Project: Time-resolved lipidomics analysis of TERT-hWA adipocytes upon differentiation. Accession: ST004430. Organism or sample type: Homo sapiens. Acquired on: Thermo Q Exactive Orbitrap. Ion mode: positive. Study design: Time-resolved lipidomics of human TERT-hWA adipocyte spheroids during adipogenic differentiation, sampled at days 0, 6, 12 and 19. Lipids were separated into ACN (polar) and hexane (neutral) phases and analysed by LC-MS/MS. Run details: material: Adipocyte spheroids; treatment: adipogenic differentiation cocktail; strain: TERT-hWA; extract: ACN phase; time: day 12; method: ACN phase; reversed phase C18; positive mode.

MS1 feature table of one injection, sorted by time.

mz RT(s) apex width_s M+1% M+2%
256.2642 1976 1.2e4 54 - -
342.9296 1976 1.2e4 14 - -
494.8308 1979 4.4e4 35 - -
714.7787 1979 3.4e4 22 - -
628.8603 1979 3.1e4 25 - -
782.7655 1979 3.0e4 16 - -
380.8395 1979 3.0e4 41 - -
850.7525 1979 2.8e4 14 - -
516.8151 1979 2.7e4 25 - -
686.8266 1979 2.6e4 19 - -
696.8474 1979 2.4e4 19 - -
652.7898 1979 2.0e4 16 - -
720.7775 1979 1.7e4 16 - -
986.7275 1979 1.6e4 11 - -
890.7869 1979 1.5e4 11 - -
410.9172 1979 1.5e4 14 - -
838.7788 1979 1.4e4 11 - -
330.9038 1979 1.2e4 33 - -
632.8044 1979 9.7e3 11 - -
578.8042 1981 5.8e4 27 - -
646.7919 1981 4.5e4 25 - -
384.8575 1981 4.2e4 33 - -
482.8653 1981 4.0e4 30 - -
550.8521 1981 3.5e4 27 - -
562.8189 1981 3.2e4 25 - -
618.8396 1981 3.1e4 25 - -
448.8273 1981 2.9e4 30 - -
576.8461 1981 1.9e4 25 - -
496.8280 1981 1.6e4 27 - -
369.8875 1981 1.5e4 25 - -
302.8919 1981 1.5e4 38 - -
398.8916 1981 1.4e4 22 - -
466.8793 1981 1.3e4 16 - -
594.7780 1981 1.1e4 14 - -
453.8623 1981 9.4e3 14 - -
510.8162 1984 7.5e4 30 - -
346.8895 1984 5.7e4 49 - -
414.8778 1984 5.3e4 33 - -
652.7496 1984 1.8e4 27 - -
458.8020 1984 1.7e4 25 - -
692.7825 1984 1.7e4 24 - -
636.7634 1984 1.6e4 22 - -
770.7929 1984 1.4e4 25 - -
650.7907 1984 1.3e4 30 - -
760.7681 1984 1.3e4 19 - -
720.7368 1984 1.3e4 19 - -
526.7900 1984 1.2e4 16 - -
314.8474 1984 1.1e4 38 - -
844.7359 1984 9.4e3 11 - -
302.1605 1984 8.8e3 22 - -
312.8520 1987 2.5e4 49 - -
488.8205 1987 1.8e4 25 - -
386.7960 1987 1.6e4 57 - -
434.7961 1987 1.2e4 30 - -
522.7719 1987 1.2e4 25 - -
377.8412 1987 1.1e4 71 - -
280.8988 1987 9.8e3 49 - -
445.8302 1987 8.6e3 16 - -
278.9016 1990 6.3e4 63 - -
420.8343 1990 2.8e4 30 - -
390.8142 1990 1.8e4 27 - -
776.7493 1990 1.2e4 16 - -
404.8487 1990 1.2e4 35 - -
376.8355 1990 1.0e4 33 - -
368.2652 1990 1.0e4 35 - -
442.7774 1990 9.1e3 14 - -
330.8635 1992 3.0e4 63 - -
454.7839 1992 1.4e4 38 - -
612.8235 1992 1.1e4 60 - -
354.8430 1992 1.1e4 24 - -
574.7324 1992 1.0e4 30 - -
658.7061 1992 1.0e4 14 - -
408.8604 1992 1.0e4 19 - -
251.9407 1992 9.4e3 25 - -
698.7376 1992 9.2e3 14 - -
334.9156 1995 1.5e4 60 - -
646.7311 1995 1.3e4 84 - -
309.8546 1995 9.5e3 43 - -
352.8459 1998 4.3e4 52 - -
270.9717 1998 2.8e4 57 - -
470.8917 1998 1.6e4 76 - -
472.7955 1998 1.3e4 43 - -
258.9301 1998 1.2e4 71 - -
285.8911 1998 1.1e4 54 - -
351.8547 2001 1.0e4 74 - -
282.2079 2001 8.0e3 33 - -
476.8482 2003 1.7e4 54 - -
622.7385 2003 1.3e4 60 - -
610.1861 2003 9.0e3 44 - -
282.1921 2006 7.7e3 22 - -
424.3647 2006 7.3e3 22 - -
404.8080 2009 1.1e4 41 - -
328.2340 2009 8.8e3 11 - -
568.7142 2009 8.2e3 14 - -
624.7333 2012 1.0e4 60 - -
636.7033 2012 9.9e3 98 - -
402.2496 2012 8.4e3 30 - -
491.3104 2012 8.0e3 22 - -
497.8327 2014 9.9e3 32 - -
374.2183 2014 9.1e3 52 - -
278.1969 2014 8.5e3 19 - -
298.1867 2014 8.5e3 16 - -
292.9428 2017 1.4e4 76 - -
344.0354 2017 9.1e3 22 - -
328.1512 2017 8.3e3 35 - -
428.7973 2020 9.7e3 65 - -
702.7446 2020 8.7e3 76 - -
342.2647 2020 8.0e3 19 - -
439.8299 2022 1.5e4 95 - -
315.9086 2022 1.5e4 62 - -
513.3238 2022 1.4e4 19 - -
726.6311 2022 1.3e4 57 - -
704.6484 2022 1.3e4 65 - -
660.6841 2022 1.2e4 57 - -
283.8673 2022 1.1e4 46 - -
356.8495 2022 1.1e4 60 - -
386.2547 2022 1.0e4 27 - -
600.6721 2022 1.0e4 79 - -
298.2466 2022 9.0e3 35 - -
334.2595 2022 8.2e3 32 - -
498.7834 2025 1.3e4 84 - -
362.2544 2025 9.9e3 54 - -
594.7163 2025 7.8e3 24 - -
525.8647 2028 1.6e4 92 - -
416.9074 2028 1.4e4 81 - -
582.7430 2028 1.1e4 74 - -
455.8026 2028 1.0e4 35 - -
491.8122 2028 1.0e4 41 - -
254.1756 2028 9.9e3 27 - -
329.3251 2028 9.4e3 54 - -
720.6754 2028 8.9e3 25 - -
688.6821 2028 8.8e3 35 - -
268.1916 2028 8.8e3 19 - -
302.1604 2028 8.0e3 19 - -
414.7759 2028 7.8e3 41 - -
516.6989 2028 7.6e3 22 - -
638.7027 2030 1.2e4 68 - -
358.2233 2030 1.1e4 111 - -
296.8745 2030 8.3e3 27 - -
397.8763 2033 1.5e4 87 - -
360.9062 2033 1.4e4 68 - -
446.7658 2033 1.0e4 35 - -
526.7671 2033 1.0e4 43 - -
376.8212 2033 9.5e3 38 - -
316.0024 2033 8.7e3 19 - -
526.7285 2036 1.2e4 71 - -
312.1662 2036 1.1e4 76 - -
714.7187 2036 1.0e4 65 - -
329.8888 2036 1.0e4 60 - -
260.0019 2036 9.6e3 52 - -
514.7554 2039 1.2e4 73 - -
409.8494 2039 9.0e3 43 - -
260.2227 2039 8.3e3 22 - -
634.7575 2041 1.3e4 76 - -
370.8189 2041 1.0e4 73 - -
338.2543 2041 9.9e3 84 - -
464.2867 2041 9.1e3 19 - -
364.8623 2047 1.1e4 14 - -
310.2020 2047 1.1e4 68 - -
341.8620 2047 9.9e3 65 - -
428.7783 2047 9.3e3 25 - -
453.8009 2050 1.1e4 68 - -
345.8610 2050 9.7e3 30 - -
356.2439 2050 9.4e3 22 - -
271.1541 2050 9.0e3 68 - -
556.7078 2052 1.1e4 81 - -
285.1313 2052 1.1e4 35 - -
304.3004 2052 9.8e3 30 - -
376.2703 2052 9.7e3 57 - -
302.8999 2052 8.7e3 27 - -
265.1803 2052 8.6e3 19 - -
342.9632 2055 1.2e4 65 - -
368.2651 2055 1.1e4 14 - -
402.2496 2055 1.1e4 25 - -
338.2181 2055 8.9e3 57 - -
259.1527 2060 9.9e3 30 - -
329.3249 2060 9.8e3 25 - -
256.2640 2060 9.2e3 33 - -
369.3116 2060 9.1e3 44 - -
504.7464 2063 1.0e4 81 - -
313.2370 2066 9.2e3 22 - -
274.2383 2069 1.0e4 98 - -
511.7797 2069 9.6e3 33 - -
385.8124 2074 1.1e4 52 - -
344.1860 2074 9.1e3 35 - -
255.1220 2074 8.3e3 22 - -
550.7875 2077 1.1e4 92 - -
428.7969 2077 9.5e3 16 - -
310.2745 2077 8.8e3 33 - -
265.1439 2082 8.1e3 19 - -
305.2530 2085 9.4e3 19 - -
313.1622 2085 9.3e3 14 - -
378.9010 2088 9.4e3 22 - -
